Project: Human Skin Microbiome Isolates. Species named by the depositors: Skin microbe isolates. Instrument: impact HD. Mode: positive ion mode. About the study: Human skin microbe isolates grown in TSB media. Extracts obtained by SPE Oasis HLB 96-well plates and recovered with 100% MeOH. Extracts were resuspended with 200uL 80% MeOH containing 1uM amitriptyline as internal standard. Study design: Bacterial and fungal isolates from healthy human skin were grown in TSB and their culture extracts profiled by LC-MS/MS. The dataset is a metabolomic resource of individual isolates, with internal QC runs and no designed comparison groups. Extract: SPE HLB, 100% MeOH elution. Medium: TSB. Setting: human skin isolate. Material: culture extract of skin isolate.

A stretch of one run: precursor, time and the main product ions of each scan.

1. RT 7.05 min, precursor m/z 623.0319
strong (>30%): 477.985 540.004 558.014 623.031
medium (5-30%): 167.981 184.869 247.922 289.931 311.938 331.945 351.949 393.963 413.970 415.964 455.982 457.981 475.989 541.005
weak (<5%): 245.927 267.928 269.917 274.918 287.939 290.915 291.926 329.949 349.958 353.953 373.955 391.977 395.956 478.980 559.022 621.416

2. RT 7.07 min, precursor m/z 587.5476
strong (>30%): 587.548
medium (5-30%): 519.260 520.261
weak (<5%): 80.917 90.947 104.965 184.870 240.951 521.263 585.431

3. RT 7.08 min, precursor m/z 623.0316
strong (>30%): 477.983 540.004 558.016 623.033
medium (5-30%): 289.931 331.944 333.941 351.955 391.974 393.964 413.969 415.964 455.986 457.983 475.993 541.008 559.022 602.025 621.416
weak (<5%): 184.868 214.951 246.907 269.924 288.919 290.915 291.926 309.940 310.989 329.952 349.955 354.927 371.957

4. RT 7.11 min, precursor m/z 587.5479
strong (>30%): 587.548
medium (5-30%): 519.261 520.261
weak (<5%): 104.965 128.927 172.958 184.870 214.950 266.876 284.841 346.777 371.158 521.264 585.437 585.518

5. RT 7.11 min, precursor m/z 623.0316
strong (>30%): 393.963 477.985 540.005 558.015 623.032
medium (5-30%): 125.966 184.867 186.944 269.921 289.933 331.944 351.951 353.947 413.974 415.961 455.985 457.975 475.993 478.993 541.006 559.018
weak (<5%): 214.950 245.922 267.928 269.991 274.918 333.943 349.955 395.963 416.953 494.001 621.423

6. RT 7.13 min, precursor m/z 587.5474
strong (>30%): 587.547
medium (5-30%): 519.259 520.263
weak (<5%): 104.963 172.959 184.870 346.785 521.262 585.438 585.487 585.526

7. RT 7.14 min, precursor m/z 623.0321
strong (>30%): 477.986 540.003 558.014 623.031
medium (5-30%): 125.966 184.868 287.930 289.931 311.936 329.947 331.943 333.943 349.955 351.949 352.939 371.959 373.952 393.962 413.972 415.966 455.980 457.976 475.990 541.007 559.017
weak (<5%): 269.927 391.965 395.953 476.985 621.413

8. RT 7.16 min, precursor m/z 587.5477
strong (>30%): 587.548
medium (5-30%): 519.258
weak (<5%): 104.966 172.959 175.013 184.869 214.951 346.778 520.262 521.272 585.474 585.535

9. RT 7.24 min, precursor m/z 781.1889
strong (>30%): 781.190
medium (5-30%): 116.120 214.947
weak (<5%): 104.965 172.957 226.940 240.951 357.063 519.262 779.488

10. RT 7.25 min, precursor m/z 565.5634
strong (>30%): 282.266 283.270 310.299
medium (5-30%): 90.944 104.965 128.925 184.869 186.974 267.252 281.279 284.276 299.292 309.317 311.303 312.315 327.326 328.336 562.395 563.385
weak (<5%): 95.058 134.977 214.949

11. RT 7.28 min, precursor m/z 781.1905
strong (>30%): 781.192
medium (5-30%): 116.116 184.868 214.948 240.951 519.261
weak (<5%): 104.964 172.959 230.921 779.550

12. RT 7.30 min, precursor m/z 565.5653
strong (>30%): 282.266 310.299
medium (5-30%): 90.945 104.964 162.976 172.958 184.869 186.977 214.948 226.935 235.110 281.285 283.267 299.294 309.316 311.302 312.306 327.327 328.330
weak (<5%): 158.941 179.048 237.097

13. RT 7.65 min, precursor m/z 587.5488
strong (>30%): 519.259 587.548
medium (5-30%): 520.263
weak (<5%): 104.963 175.015 184.869 186.975 200.933 214.953 228.970 254.959 284.807 335.171 437.186 521.272 522.304 554.378 584.383 585.321 585.528

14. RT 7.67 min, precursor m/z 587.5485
strong (>30%): 519.259 587.549
medium (5-30%): 520.264
weak (<5%): 90.946 104.965 172.958 176.995 186.974 200.933 214.955 254.967 521.269 585.470 585.518

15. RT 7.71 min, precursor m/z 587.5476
strong (>30%): 519.259 587.547
medium (5-30%): 520.265
weak (<5%): 90.947 104.964 172.959 175.017 186.973 284.801 519.188 521.263 585.453 585.544

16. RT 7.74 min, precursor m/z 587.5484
strong (>30%): 519.258 587.548
medium (5-30%): 520.262
weak (<5%): 90.947 104.964 107.940 132.963 134.980 158.941 172.960 184.870 186.976 200.933 214.949 268.988 284.802 521.265 585.449

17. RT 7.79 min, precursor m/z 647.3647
strong (>30%): 647.364
medium (5-30%): 608.421
weak (<5%): 90.947 104.965 158.943 172.957 175.012 182.876 186.975 214.949 216.905 221.959 240.952 585.524 609.427 645.469 645.505 645.552

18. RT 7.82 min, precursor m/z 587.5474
strong (>30%): 519.258 587.547
medium (5-30%): 520.261 521.268
weak (<5%): 90.947 104.965 172.958 176.992 184.869 186.974 200.934 240.951 251.113 254.970 315.141 474.303 584.612 585.451 585.533

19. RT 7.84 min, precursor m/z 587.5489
strong (>30%): 519.259 587.548
medium (5-30%): 520.262 521.265
weak (<5%): 90.948 104.964 156.970 172.958 186.974 196.973 200.940 214.951 240.954 255.106 418.247 474.317 522.265 585.450 585.529

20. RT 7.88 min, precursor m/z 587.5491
strong (>30%): 519.258 587.547
medium (5-30%): 520.263
weak (<5%): 64.944 90.946 104.963 134.976 158.943 166.988 172.959 175.015 184.869 186.974 214.948 474.316 521.265 585.454 585.526

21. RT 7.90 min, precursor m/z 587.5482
strong (>30%): 519.258 587.547
medium (5-30%): 520.260
weak (<5%): 90.947 104.963 172.960 176.994 184.869 209.925 214.950 371.153 437.191 474.311 475.313 521.264 530.869 585.341 585.397 585.458 585.530

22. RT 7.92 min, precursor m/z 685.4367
strong (>30%): 685.437
weak (<5%): 214.947

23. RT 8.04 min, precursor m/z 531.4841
strong (>30%): 531.484
medium (5-30%): 104.964 158.944 160.994 166.988 172.960 175.012 176.044 176.994 184.869 226.937 529.353 529.457
weak (<5%): 90.944 186.978 209.062 315.181 419.216

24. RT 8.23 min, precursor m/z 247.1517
strong (>30%): 124.061
medium (5-30%): 107.037 148.064 165.091
weak (<5%): 83.032 125.069 189.096

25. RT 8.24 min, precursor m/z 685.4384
strong (>30%): 685.438

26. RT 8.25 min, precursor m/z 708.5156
strong (>30%): 495.263 551.327 552.330 607.392 608.394 663.455 664.459
medium (5-30%): 439.199 440.206 496.266 497.273 553.331 609.400 665.458
weak (<5%): 104.966 158.941 226.935 240.950 554.341

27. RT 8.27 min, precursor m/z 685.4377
strong (>30%): 685.437

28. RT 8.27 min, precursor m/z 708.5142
strong (>30%): 495.264 551.327 552.330 607.391 608.395 663.456
medium (5-30%): 439.196 440.201 496.267 553.334 609.396 664.457 665.465
weak (<5%): 383.139 497.268

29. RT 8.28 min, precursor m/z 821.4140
strong (>30%): 685.437 686.440
medium (5-30%): 687.445

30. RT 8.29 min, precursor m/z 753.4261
strong (>30%): 685.437 686.440
medium (5-30%): 88.082 687.444

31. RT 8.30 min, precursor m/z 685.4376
strong (>30%): 685.437

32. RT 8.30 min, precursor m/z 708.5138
strong (>30%): 495.264 551.327 552.332 607.391 608.393 663.454
medium (5-30%): 439.199 440.201 496.265 553.333 609.396 664.458 665.456
weak (<5%): 240.952 383.133 497.271

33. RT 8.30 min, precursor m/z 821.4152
strong (>30%): 685.437 686.440
medium (5-30%): 687.444

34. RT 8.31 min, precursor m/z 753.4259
strong (>30%): 685.437 686.441
medium (5-30%): 88.082 687.442

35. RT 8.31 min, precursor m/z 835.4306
strong (>30%): 685.438 686.441
medium (5-30%): 687.444
weak (<5%): 173.058

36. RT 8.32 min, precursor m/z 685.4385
strong (>30%): 685.438

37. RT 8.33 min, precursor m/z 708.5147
strong (>30%): 495.263 551.328 552.332 607.392 608.396 663.458
medium (5-30%): 439.199 440.203 496.266 553.337 609.400 664.461 665.459
weak (<5%): 383.134 497.271 554.331

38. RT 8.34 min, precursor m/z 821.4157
strong (>30%): 685.437 686.442
medium (5-30%): 687.447

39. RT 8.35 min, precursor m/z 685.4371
strong (>30%): 685.437

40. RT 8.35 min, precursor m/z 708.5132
strong (>30%): 495.262 551.326 552.330 607.389 608.393 663.452
medium (5-30%): 439.198 440.200 496.266 497.266 553.333 609.397 664.457 665.462
weak (<5%): 383.131
